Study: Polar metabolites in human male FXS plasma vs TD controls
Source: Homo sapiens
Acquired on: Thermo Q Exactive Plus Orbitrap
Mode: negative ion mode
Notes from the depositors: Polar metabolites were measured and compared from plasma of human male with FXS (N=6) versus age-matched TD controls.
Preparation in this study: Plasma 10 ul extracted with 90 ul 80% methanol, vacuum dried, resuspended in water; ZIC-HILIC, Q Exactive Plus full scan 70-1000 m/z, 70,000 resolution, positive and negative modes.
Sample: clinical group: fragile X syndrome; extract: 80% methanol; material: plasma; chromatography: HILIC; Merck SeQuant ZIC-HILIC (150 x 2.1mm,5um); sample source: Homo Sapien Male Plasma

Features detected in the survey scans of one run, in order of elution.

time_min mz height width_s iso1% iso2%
10.74 120.019 1.5e5 7 - -
10.74 160.062 1.4e5 20 - -
10.74 138.030 1.4e5 7 - -
10.74 161.082 1.4e5 9 - -
10.74 188.057 1.4e5 12 - -
10.74 156.056 1.3e5 17 - -
10.74 196.062 1.2e5 19 - -
10.74 262.953 1.2e5 7 - -
10.74 191.057 1.2e5 4 - -
10.74 205.073 1.1e5 19 - -
10.74 134.071 1.1e5 33 - -
10.74 135.067 1.1e5 6 - -
10.74 200.057 1.1e5 7 - -
10.74 229.084 1.1e5 14 - -
10.74 164.082 1.1e5 25 - -
10.74 158.035 1.0e5 32 - -
10.74 146.054 1.0e5 6 - -
10.74 199.073 1.0e5 6 - -
10.74 177.041 9.9e4 4 - -
10.74 176.082 9.8e4 4 - -
10.74 98.035 9.8e4 20 - -
10.74 204.088 9.8e4 10 - -
10.74 158.071 9.5e4 12 - -
10.74 203.093 9.5e4 16 - -
10.74 162.030 9.5e4 9 - -
10.74 211.073 9.2e4 22 - -
10.74 99.044 8.1e4 139 - -
10.74 140.046 8.1e4 6 - -
10.74 185.046 7.7e4 22 - -
10.74 123.030 7.5e4 6 - -
10.74 218.068 6.7e4 10 - -
10.74 312.892 9.1e4 7 14 54
10.76 135.944 6.6e5 7 - -
10.76 165.040 3.5e5 26 - -
10.76 137.939 2.2e5 9 - -
10.76 79.956 1.7e5 4 - -
10.76 259.013 8.7e4 14 - -
10.77 351.057 5.3e5 6 14 -
10.77 426.880 1.4e5 6 24 14
10.77 259.057 9.4e4 9 - -
10.77 390.982 9.3e4 6 - -
10.79 348.903 6.8e5 6 13 15
10.79 98.963 4.7e5 4 - -
10.79 94.976 1.9e5 16 - -
10.79 271.925 9.7e4 6 - -
10.79 126.018 6.7e4 19 - -
10.79 166.017 6.4e4 12 - -
10.79 330.892 3.4e5 13 19 16
10.79 408.869 7.3e4 13 23 -
10.81 113.023 6.1e5 63 - -
10.81 122.975 9.0e4 6 - -
10.84 148.051 6.7e5 7 - -
10.84 97.958 6.2e5 12 - -
10.84 389.051 5.7e5 10 16 -
10.84 253.914 4.6e5 10 18 8
10.84 254.911 4.5e5 10 - -
10.84 196.931 1.4e5 9 - -
10.84 330.842 1.3e5 9 - -
10.84 272.922 9.4e4 7 - -
10.84 122.043 6.8e4 27 - -
10.86 196.923 6.5e5 9 - -
10.86 138.970 5.9e5 12 - -
10.86 176.933 5.7e5 9 - -
10.86 175.936 5.3e5 9 - -
10.86 79.956 3.7e5 7 - -
10.86 94.992 2.0e5 4 - -
10.86 156.926 1.9e5 9 - -
10.86 236.883 1.9e5 5 - -
10.86 336.859 1.8e5 9 - -
10.86 176.916 1.6e5 9 - -
10.86 176.941 1.3e5 7 - -
10.86 292.087 1.2e5 10 - -
10.86 152.917 1.0e5 14 - -
10.88 118.941 3.2e5 16 - -
10.88 314.863 1.4e5 7 9 13
10.88 195.926 1.3e5 9 - -
10.91 93.033 5.7e5 10 - -
10.91 96.968 5.7e5 9 - -
10.91 96.962 4.1e5 10 - -
10.91 216.981 3.3e5 14 - -
10.91 146.035 2.4e5 16 - -
10.91 129.091 2.2e5 124 - -
10.91 97.039 1.4e5 25 - -
10.91 135.066 9.9e4 12 - -
10.91 218.905 9.9e4 12 - -
10.91 165.077 8.4e4 20 - -
10.91 96.964 8.0e4 6 - -
10.91 238.891 7.9e4 14 - -
10.91 149.035 7.1e4 13 - -
10.93 121.040 7.0e5 20 - -
10.93 122.035 7.0e5 16 - -
10.93 171.067 5.4e5 46 - -
10.93 133.051 5.4e5 7 - -
10.93 149.046 2.6e5 14 - -
10.93 119.024 2.4e5 13 - -
10.93 173.046 2.2e5 17 - -
10.93 184.062 2.1e5 14 - -
10.93 190.073 2.0e5 14 - -
10.93 164.046 1.8e5 13 - -
10.93 201.077 1.4e5 36 - -
10.93 135.030 1.4e5 16 - -
10.93 166.061 1.3e5 14 - -
10.93 199.062 1.3e5 19 - -
10.93 108.055 1.3e5 35 - -
10.93 119.060 1.2e5 19 - -
10.93 191.046 1.2e5 7 - -
10.93 176.046 1.2e5 9 - -
10.93 162.077 1.1e5 7 - -
10.93 191.093 9.2e4 12 - -
10.93 177.041 9.2e4 13 - -
10.93 140.045 9.1e4 9 - -
10.93 96.055 9.1e4 14 - -
10.93 203.093 8.6e4 13 - -
10.93 97.003 8.2e4 10 - -
10.93 169.051 7.3e4 13 - -
10.93 165.066 7.0e4 55 - -
10.93 137.046 6.4e4 13 - -
10.93 250.987 6.3e4 10 - -
10.96 371.975 2.3e5 6 - -
10.96 161.082 1.2e5 10 - -
10.96 199.073 8.1e4 6 - -
10.96 151.061 8.0e4 7 - -
10.96 100.003 7.1e4 14 - -
10.96 274.897 6.9e4 18 - -
10.96 84.019 6.8e4 7 - -
10.96 213.078 6.8e4 9 - -
10.96 94.040 6.6e4 6 - -
10.96 189.041 6.3e4 10 - -
10.96 450.949 1.5e5 4 18 -
10.98 294.994 5.2e5 12 7 5
10.98 78.958 3.6e5 13 - -
10.98 293.997 1.3e5 13 - -
10.98 234.914 1.2e5 27 - -
10.98 113.012 6.8e4 12 - -
10.98 502.930 2.5e5 8 25 16
10.98 336.899 6.8e4 291 - -
11.00 96.968 5.3e5 9 - -
11.03 80.964 5.1e5 39 - -
11.03 112.011 4.3e5 16 - -
11.03 191.028 3.5e5 12 - -
11.03 191.007 1.3e5 16 - -
11.03 130.997 9.2e4 13 - -
11.03 154.998 7.7e4 12 - -
11.05 157.061 6.8e4 13 - -
11.05 94.950 6.5e4 17 - -
11.08 94.976 1.7e5 7 - -
11.08 212.989 8.8e4 14 - -
11.08 124.006 7.0e4 12 - -
11.08 191.104 6.9e4 7 - -
11.10 230.999 1.0e5 11 - -
11.10 175.024 8.6e4 30 - -
11.12 80.964 4.8e5 7 - -
11.12 120.065 3.9e5 22 - -
11.12 191.010 2.0e5 9 - -
11.12 394.968 9.1e4 10 - -
11.15 101.023 6.6e5 30 - -
11.15 162.066 3.8e5 7 - -
11.15 78.965 3.4e5 26 - -
11.15 134.071 1.4e5 6 - -
11.15 183.067 1.3e5 6 - -
11.15 138.030 1.3e5 7 - -
11.15 162.078 1.2e5 6 - -
11.15 132.019 1.2e5 6 - -
11.15 176.057 1.1e5 6 - -
11.15 79.029 8.0e4 6 - -
11.15 177.041 7.2e4 6 - -
11.15 155.045 6.9e4 29 - -
11.17 91.029 7.1e5 7 - -
11.17 133.051 4.4e5 7 - -
11.17 108.019 4.0e5 7 - -
11.17 174.946 1.8e5 132 - -
11.17 116.024 1.4e5 7 - -
11.17 196.062 9.3e4 6 - -
11.17 140.045 8.9e4 6 - -
11.17 252.924 8.5e4 25 - -
11.17 169.051 6.7e4 6 - -
11.20 172.969 1.0e5 113 - -
11.20 78.973 7.2e4 179 - -
11.22 74.992 2.2e5 35 - -
11.22 172.964 9.1e4 13 - -
11.24 138.055 7.3e4 54 - -
11.27 172.949 9.7e4 17 - -
11.29 91.029 6.6e5 6 - -
11.29 133.051 4.1e5 6 - -
11.29 94.003 2.0e5 6 - -
11.29 95.012 6.9e4 13 - -
11.32 172.965 9.8e4 10 - -
11.32 118.050 7.4e4 36 - -
11.32 258.992 6.5e4 13 - -
11.34 75.007 5.1e5 12 - -
11.34 94.975 1.6e5 6 - -
11.34 199.073 9.3e4 7 - -
11.34 177.041 8.6e4 6 - -
11.34 147.055 7.6e4 9 - -
11.37 133.051 5.7e5 6 - -
11.37 80.964 5.1e5 13 - -
11.37 205.072 1.1e5 7 - -
11.37 140.045 9.9e4 7 - -
11.37 107.036 9.8e4 7 - -
11.37 154.964 8.5e4 7 - -
